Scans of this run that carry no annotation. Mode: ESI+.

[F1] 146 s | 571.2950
strong (>30%): 217.017 377.268 571.299
medium (5-30%): 314.993 195.035 372.229 390.972
weak (<5%): 511.203 371.224 133.087

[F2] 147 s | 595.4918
strong (>30%): 577.481 595.490 559.470 401.195
medium (5-30%): 560.475 435.351 391.359 405.370 279.230 535.357

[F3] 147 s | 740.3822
strong (>30%): 546.352
medium (5-30%): 487.280 740.377

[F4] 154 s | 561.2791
strong (>30%): 561.286
medium (5-30%): 59.063 501.267
weak (<5%): 441.163 479.205 501.178 543.508 321.220 321.240 559.511

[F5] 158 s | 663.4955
strong (>30%): 603.464 321.211
medium (5-30%): 339.226 381.232 184.075 607.392 551.338 495.280
weak (<5%): 195.040 603.510

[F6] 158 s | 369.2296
strong (>30%): 309.210
medium (5-30%): 327.215 327.236
weak (<5%): 323.232

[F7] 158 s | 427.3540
strong (>30%): 165.092 309.213 232.986 324.328 205.124 100.116 217.018 307.253
medium (5-30%): 250.999 205.147

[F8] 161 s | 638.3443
strong (>30%): 582.248
medium (5-30%): 526.186 581.242 621.310 525.181 337.026 393.087 394.091
weak (<5%): 470.123 338.028

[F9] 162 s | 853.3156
strong (>30%): 853.312 659.287
medium (5-30%): 217.019
weak (<5%): 735.259 793.228

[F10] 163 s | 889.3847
strong (>30%): 253.090 195.036
medium (5-30%): 695.362 889.384 59.063

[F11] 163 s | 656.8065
strong (>30%): 639.313 637.305 583.248
medium (5-30%): 581.244 640.309 582.247 527.185 656.811 638.306 584.252

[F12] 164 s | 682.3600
strong (>30%): 682.362
medium (5-30%): 637.309 581.240
weak (<5%): 525.187 393.089 337.025 680.189 659.311 680.154 665.451

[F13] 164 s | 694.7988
strong (>30%): 579.537 59.063
medium (5-30%): 637.297 581.235 656.281 694.804 634.461 686.305
weak (<5%): 686.276 634.422

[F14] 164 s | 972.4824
strong (>30%): 637.305
medium (5-30%): 654.332 581.243 972.481
weak (<5%): 638.313 525.179

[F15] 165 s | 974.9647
strong (>30%): 637.306 659.283 974.963
medium (5-30%): 581.246 654.334 638.309 639.312
weak (<5%): 640.322 660.295 525.176

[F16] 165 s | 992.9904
strong (>30%): 637.304 695.356
medium (5-30%): 581.242 654.335
weak (<5%): 992.997 525.178 654.372 638.311 654.300

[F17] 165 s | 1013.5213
strong (>30%): 637.304 736.412
medium (5-30%): 654.326 974.950 1013.525 581.243 695.356 659.278 638.301 893.257

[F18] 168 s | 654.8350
strong (>30%): 637.305 638.309 581.242
medium (5-30%): 582.246 525.179 337.023 393.085 526.182
weak (<5%): 469.117

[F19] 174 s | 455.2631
strong (>30%): 321.206
medium (5-30%): 395.237 395.256 339.217 293.016 397.332
weak (<5%): 261.109 335.059 232.988 201.053

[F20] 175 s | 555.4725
strong (>30%): 555.474
medium (5-30%): 59.063 372.105 356.069 355.076 266.999 282.056
weak (<5%): 224.060 267.996 371.097

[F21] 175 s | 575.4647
strong (>30%): 575.466 557.469 377.083 515.208
medium (5-30%): 433.150 197.144 543.406 195.041 321.032 403.365

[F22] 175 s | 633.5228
strong (>30%): 633.525 59.063
medium (5-30%): 616.174 433.191 195.034 571.187 353.197 337.215 498.134 533.357

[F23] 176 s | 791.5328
strong (>30%): 195.036
medium (5-30%): 597.437 116.968 597.457 134.975 671.336 597.477 584.328
weak (<5%): 673.431 100.117

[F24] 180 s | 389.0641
strong (>30%): 195.036 116.969
medium (5-30%): 371.056 389.065
weak (<5%): 134.979 152.990

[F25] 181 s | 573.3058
strong (>30%): 217.017 573.313
medium (5-30%): 195.036 379.283
weak (<5%): 321.213 513.253 513.306 411.034 390.967 453.192

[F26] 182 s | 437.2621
strong (>30%): 256.967 437.264 59.063
medium (5-30%): 195.037 419.359 149.024 314.997 393.036 402.344
weak (<5%): 418.930

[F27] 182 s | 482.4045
strong (>30%): 482.397 283.175
medium (5-30%): 465.370 133.086 89.059 447.393 429.378 465.167 177.114
weak (<5%): 341.305

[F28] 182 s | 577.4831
strong (>30%): 577.477 559.477
medium (5-30%): 435.144 195.038 559.453 541.472 405.378 391.355 515.203 560.380

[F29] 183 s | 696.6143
strong (>30%): 696.610 636.456 581.542
medium (5-30%): 100.113 281.249 356.213 59.065
weak (<5%): 579.560 636.386 658.435

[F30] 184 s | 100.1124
strong (>30%): 55.057 83.088 100.114
weak (<5%): 53.042

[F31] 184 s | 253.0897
strong (>30%): 195.036 116.968 59.063
medium (5-30%): 253.088 134.978
weak (<5%): 88.938 114.953

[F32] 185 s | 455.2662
strong (>30%): 321.212 455.266
medium (5-30%): 339.218 395.257 397.331 335.227 195.043 395.235 335.211 261.115

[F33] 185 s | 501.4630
strong (>30%): 501.465 369.350 59.062 321.206
medium (5-30%): 307.192 217.018 441.096 195.034

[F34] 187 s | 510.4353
strong (>30%): 184.072 493.406 492.334
medium (5-30%): 184.093 104.105 125.110 133.087 195.033 86.096 59.064

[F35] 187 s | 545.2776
strong (>30%): 435.170 229.003 545.277
medium (5-30%): 183.041 379.101 165.033

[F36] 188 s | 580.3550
strong (>30%): 195.036
medium (5-30%): 580.355 116.968
weak (<5%): 134.976

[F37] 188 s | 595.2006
strong (>30%): 560.474 595.193 59.062 578.482
medium (5-30%): 401.190 559.460 542.462 279.231 391.348 578.527

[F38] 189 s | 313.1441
strong (>30%): 149.023 91.055 205.084 313.147
medium (5-30%): 149.045 239.067 59.063 119.090 118.084 295.208

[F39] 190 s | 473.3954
strong (>30%): 195.034 279.093 473.397 88.076
medium (5-30%): 209.085 237.082 116.967 134.982 455.271 338.308

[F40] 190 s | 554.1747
strong (>30%): 371.102 355.072
medium (5-30%): 223.063 281.051 266.999 554.172 207.031 537.158 297.082
weak (<5%): 429.090

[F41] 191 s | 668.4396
strong (>30%): 668.440
medium (5-30%): 59.062
weak (<5%): 564.268 195.040

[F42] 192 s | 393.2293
strong (>30%): 376.261
medium (5-30%): 149.023 393.233 302.196
weak (<5%): 302.181 275.174 195.041 232.984 209.137

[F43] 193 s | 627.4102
strong (>30%): 219.177 627.413
medium (5-30%): 217.016 567.189 433.361 195.031 610.379 239.003 393.033 567.311

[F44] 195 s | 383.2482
strong (>30%): 323.225
medium (5-30%): 383.253 341.236
weak (<5%): 324.231

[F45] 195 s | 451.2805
strong (>30%): 59.062 451.285 389.269 434.355 369.281
medium (5-30%): 433.365 391.261 195.035 434.309 342.287

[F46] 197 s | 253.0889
strong (>30%): 195.036 116.968 59.063
medium (5-30%): 253.091 134.979
weak (<5%): 88.938 114.954 152.989

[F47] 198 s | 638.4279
strong (>30%): 638.425
medium (5-30%): 59.063 518.257
weak (<5%): 517.250 444.257 582.253 443.252 232.983 578.266 233.987

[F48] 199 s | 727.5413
strong (>30%): 667.516
medium (5-30%): 443.268 607.496 309.210 323.226 383.249 727.541
weak (<5%): 327.220 341.239

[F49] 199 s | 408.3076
strong (>30%): 250.177 221.176 408.309 266.171
medium (5-30%): 362.306 81.019 206.155 178.118 220.165 192.137

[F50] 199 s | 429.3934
strong (>30%): 371.054 195.032
medium (5-30%): 383.341 412.377 383.317 308.257 268.274 116.967 394.348 369.249

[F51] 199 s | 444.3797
strong (>30%): 444.378 59.063 324.230
medium (5-30%): 384.256 323.226 310.212 342.245 309.213
weak (<5%): 427.390 100.113

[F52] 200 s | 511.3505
strong (>30%): 511.353
medium (5-30%): 59.062 390.952 451.286 217.020 408.991 452.779
weak (<5%): 493.249 184.066

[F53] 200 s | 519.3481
strong (>30%): 195.037 235.078 116.967 461.300
medium (5-30%): 235.097 351.302 459.303 174.085 325.234 461.367

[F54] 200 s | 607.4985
strong (>30%): 323.225 607.498
medium (5-30%): 341.231 413.272 547.358
weak (<5%): 547.240 195.032 549.354

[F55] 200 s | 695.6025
strong (>30%): 580.542 635.459 411.045 351.305
medium (5-30%): 635.431 217.019 351.319 59.063 501.392 355.229

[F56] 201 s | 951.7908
strong (>30%): 667.518
medium (5-30%): 951.798 607.499 891.754 323.223
weak (<5%): 309.206 607.552

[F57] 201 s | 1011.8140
strong (>30%): 667.522 1011.807
medium (5-30%): 951.733 951.774 619.499
weak (<5%): 951.661 951.691 383.240 727.469 951.547

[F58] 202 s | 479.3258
strong (>30%): 479.326 59.063 461.380
medium (5-30%): 443.361 314.996 323.217 415.380 314.981 116.969 195.038

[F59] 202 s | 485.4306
strong (>30%): 485.433 100.112
medium (5-30%): 324.230 323.226 83.089
weak (<5%): 384.254 172.107

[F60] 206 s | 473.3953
strong (>30%): 195.037 279.092 473.391 237.086
medium (5-30%): 88.077 353.233 116.970 232.979 413.282 195.059

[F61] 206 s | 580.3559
strong (>30%): 195.036
medium (5-30%): 580.363 100.112 116.968 562.507 520.362 184.078 519.934
weak (<5%): 219.154 520.118

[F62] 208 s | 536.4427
strong (>30%): 478.387 536.441 460.376
medium (5-30%): 442.367 59.063 414.369
weak (<5%): 281.051 140.071 442.387 176.070

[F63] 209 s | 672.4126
strong (>30%): 478.387 672.420 195.036
medium (5-30%): 460.374 637.439 547.015 573.249 559.052 371.062 478.791

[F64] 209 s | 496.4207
strong (>30%): 496.423 283.177 184.075
medium (5-30%): 133.085 443.382 479.415 283.199 104.110 479.385 479.400

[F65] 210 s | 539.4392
strong (>30%): 539.441 59.064
medium (5-30%): 195.035
weak (<5%): 283.165 135.120

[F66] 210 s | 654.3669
strong (>30%): 637.340
medium (5-30%): 654.364 581.274 353.188
weak (<5%): 525.206

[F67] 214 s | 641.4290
strong (>30%): 219.175
medium (5-30%): 371.057 583.422 195.037 361.230 624.430 447.376 448.379
weak (<5%): 582.384 59.062

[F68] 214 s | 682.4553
strong (>30%): 682.462 637.339 665.471
medium (5-30%): 665.456 59.063 665.352 496.265 624.405 608.243 562.205

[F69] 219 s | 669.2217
strong (>30%): 669.229 59.061
medium (5-30%): 195.037 518.924 486.857 633.418 608.996 502.828 651.113 357.879

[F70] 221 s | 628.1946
strong (>30%): 371.100 355.073 628.203 445.121
medium (5-30%): 223.065 281.054 266.999 429.094 415.249 611.451

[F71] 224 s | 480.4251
strong (>30%): 463.397 480.422 223.067
medium (5-30%): 281.048 297.089 371.103 463.142 281.065 463.123 267.004

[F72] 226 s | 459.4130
strong (>30%): 59.063 256.966 371.187 265.205 295.002
medium (5-30%): 338.966 325.235 396.984 385.175 313.153

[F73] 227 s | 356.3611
strong (>30%): 59.063
medium (5-30%): 249.183 161.101
weak (<5%): 253.150 183.075

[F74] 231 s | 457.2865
strong (>30%): 457.290 401.220 396.985 337.241
medium (5-30%): 345.164 232.982 397.007 314.992 401.251 289.096

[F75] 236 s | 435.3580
strong (>30%): 100.113 314.984 435.352
medium (5-30%): 375.001 59.063 195.033 195.045 417.378 314.941 418.374

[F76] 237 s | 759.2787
strong (>30%): 759.269 371.049 184.073
medium (5-30%): 565.068 59.064 504.117 221.083 185.077 371.066
weak (<5%): 219.170

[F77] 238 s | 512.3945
strong (>30%): 421.371 477.352 379.354 449.358 495.368 467.372 431.350
medium (5-30%): 495.402 323.323 435.342

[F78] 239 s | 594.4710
strong (>30%): 279.233 594.464 559.466 577.483
medium (5-30%): 541.459 405.373 100.113 559.515 261.225 184.074

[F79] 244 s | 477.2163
strong (>30%): 435.172 229.001
medium (5-30%): 183.042 417.163 379.114 165.028 417.050 195.035 460.280
weak (<5%): 59.063

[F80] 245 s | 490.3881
strong (>30%): 490.385 100.112
medium (5-30%): 455.337 195.040 83.089 395.243
weak (<5%): 238.085 386.092 237.082 473.422

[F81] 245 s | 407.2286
strong (>30%): 136.973 164.965 407.224 182.974 224.071 282.966
medium (5-30%): 362.986 59.064 108.981 208.017

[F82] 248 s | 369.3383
strong (>30%): 324.327 369.344
medium (5-30%): 59.063 221.005 352.301
weak (<5%): 266.943 85.071

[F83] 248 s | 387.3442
strong (>30%): 369.332 85.066
medium (5-30%): 193.017 327.078 217.023 327.001 101.113 193.026
weak (<5%): 370.126 59.064

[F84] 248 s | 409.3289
strong (>30%): 409.326 149.023 392.284 150.026
medium (5-30%): 279.157 168.035 280.151 167.040 167.031
weak (<5%): 280.168

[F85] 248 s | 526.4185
strong (>30%): 327.198 133.085
medium (5-30%): 177.116 509.413 509.436 88.079 88.073 89.059

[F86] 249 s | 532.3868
strong (>30%): 403.196 515.331 313.267 515.349 532.393 497.400 195.036
medium (5-30%): 530.676 259.146 135.114

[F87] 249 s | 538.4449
strong (>30%): 538.448
medium (5-30%): 100.115 281.051 207.033 503.365 497.270 100.125 521.551 223.064 144.105

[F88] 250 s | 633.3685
strong (>30%): 195.037 573.268
medium (5-30%): 616.179 571.203 116.972 498.168 557.196 376.096 299.119 573.415

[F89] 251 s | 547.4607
strong (>30%): 530.429
medium (5-30%): 427.007 487.041 530.287
weak (<5%): 473.221 59.062 512.417 393.395 530.384 195.036

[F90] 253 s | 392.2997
strong (>30%): 149.023 150.027
medium (5-30%): 167.033 168.038 280.167
weak (<5%): 279.161 57.072 113.132 271.946 71.086

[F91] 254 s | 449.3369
strong (>30%): 449.340 59.063
weak (<5%): 116.973 255.003 405.007 389.110 195.034 255.190 407.045

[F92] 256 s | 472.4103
strong (>30%): 472.415 59.063
medium (5-30%): 412.269 413.264 352.259 409.394 437.352 125.100 413.245 413.288

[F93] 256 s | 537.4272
strong (>30%): 537.423
medium (5-30%): 59.063 195.036 337.208
weak (<5%): 520.128 477.321 416.047 239.006 479.388 520.378

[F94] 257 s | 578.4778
strong (>30%): 561.487 479.372 543.487
medium (5-30%): 498.396 419.362 391.366 280.247 153.060 525.477 83.089

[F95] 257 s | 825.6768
strong (>30%): 541.393 825.676 808.652
medium (5-30%): 175.132 233.175
weak (<5%): 291.217 117.092 349.261

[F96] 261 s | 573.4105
strong (>30%): 573.412 195.036
medium (5-30%): 59.063 217.028
weak (<5%): 556.378 556.411 513.184 467.269 436.423 513.164

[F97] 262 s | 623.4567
strong (>30%): 623.452
medium (5-30%): 371.049 59.064 606.277
weak (<5%): 343.227 195.037 429.230 563.392 561.147 540.277

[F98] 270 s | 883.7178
strong (>30%): 599.437 883.721 866.694
medium (5-30%): 175.133 233.174
weak (<5%): 291.216 117.092 407.304 349.262

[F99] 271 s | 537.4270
strong (>30%): 59.063 372.942 504.107 195.035 282.062 281.049
medium (5-30%): 416.027 417.164 479.416 435.211

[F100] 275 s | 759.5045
strong (>30%): 184.073 219.173 371.055
medium (5-30%): 565.087 185.075 742.511 177.125 699.361 742.485 416.044

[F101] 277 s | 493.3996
strong (>30%): 493.398 59.062
medium (5-30%): 476.321 238.998 433.020 476.293 314.988 364.173 195.034
weak (<5%): 217.020

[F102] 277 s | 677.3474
strong (>30%): 339.345 338.340 340.352
medium (5-30%): 617.183 677.340 322.320 321.317
weak (<5%): 337.265 323.331 149.134

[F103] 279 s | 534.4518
strong (>30%): 195.038 534.454 196.042
medium (5-30%): 439.140 452.382 100.113 417.165 397.046 435.328 116.969

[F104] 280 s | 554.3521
strong (>30%): 217.019 554.356 355.073
medium (5-30%): 371.095 223.071 478.362 266.993 495.192 360.330 59.065

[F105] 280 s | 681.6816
strong (>30%): 664.457 608.392
medium (5-30%): 344.352 552.328 496.265 621.431 253.090
weak (<5%): 495.267 551.317 621.302

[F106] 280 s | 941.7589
strong (>30%): 657.476 941.761
medium (5-30%): 924.736 175.133 233.175 407.295
weak (<5%): 117.092 291.217 349.261 465.325

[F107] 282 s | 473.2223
strong (>30%): 417.159 473.221
medium (5-30%): 147.021 361.096 229.001 305.034 165.031
weak (<5%): 147.117 210.992 159.021

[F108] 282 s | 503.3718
strong (>30%): 503.372 225.078 59.062 195.034 309.204
medium (5-30%): 149.128 189.093 147.020 309.125 420.971

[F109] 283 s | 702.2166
strong (>30%): 702.213 355.069 371.103 429.085 445.120 341.018
medium (5-30%): 281.050 266.999 297.082 223.063

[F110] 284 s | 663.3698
strong (>30%): 184.074 663.362 509.192 453.121 621.310 185.078
medium (5-30%): 551.319 279.125 186.081 509.172

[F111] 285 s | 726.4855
strong (>30%): 644.293 726.489
medium (5-30%): 643.277
weak (<5%): 621.305 708.396 643.308 184.073 685.272 253.080 709.456

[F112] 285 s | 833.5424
strong (>30%): 833.554 417.157
medium (5-30%): 770.506 219.175 524.275 648.325 184.075
weak (<5%): 630.298 760.458 686.372

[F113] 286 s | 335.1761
strong (>30%): 335.180
medium (5-30%): 271.213 256.974 223.053 159.077
weak (<5%): 279.111

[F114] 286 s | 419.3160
strong (>30%): 419.313 149.022 71.088
medium (5-30%): 127.149 85.103 275.165 57.071 293.182 363.093 271.197

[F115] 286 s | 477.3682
strong (>30%): 417.159 335.178 361.097
medium (5-30%): 279.115 271.206 305.033 223.052 215.145
weak (<5%): 213.166 243.175

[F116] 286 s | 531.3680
strong (>30%): 59.062 195.058
medium (5-30%): 195.043

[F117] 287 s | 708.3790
strong (>30%): 708.378
medium (5-30%): 621.308 88.077
weak (<5%): 509.183 706.111 565.249 453.120 706.182

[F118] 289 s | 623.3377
strong (>30%): 511.193 567.255 510.189
medium (5-30%): 455.129 454.128 566.252 223.052 224.055 280.120 336.179

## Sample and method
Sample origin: Homo sapiens
Time: about 3 weeks, before tenth ECT
Material: blood plasma
Treatment: electroconvulsive therapy
Clinical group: treatment-resistant depression
Method: QTOF positive mode
Dataset: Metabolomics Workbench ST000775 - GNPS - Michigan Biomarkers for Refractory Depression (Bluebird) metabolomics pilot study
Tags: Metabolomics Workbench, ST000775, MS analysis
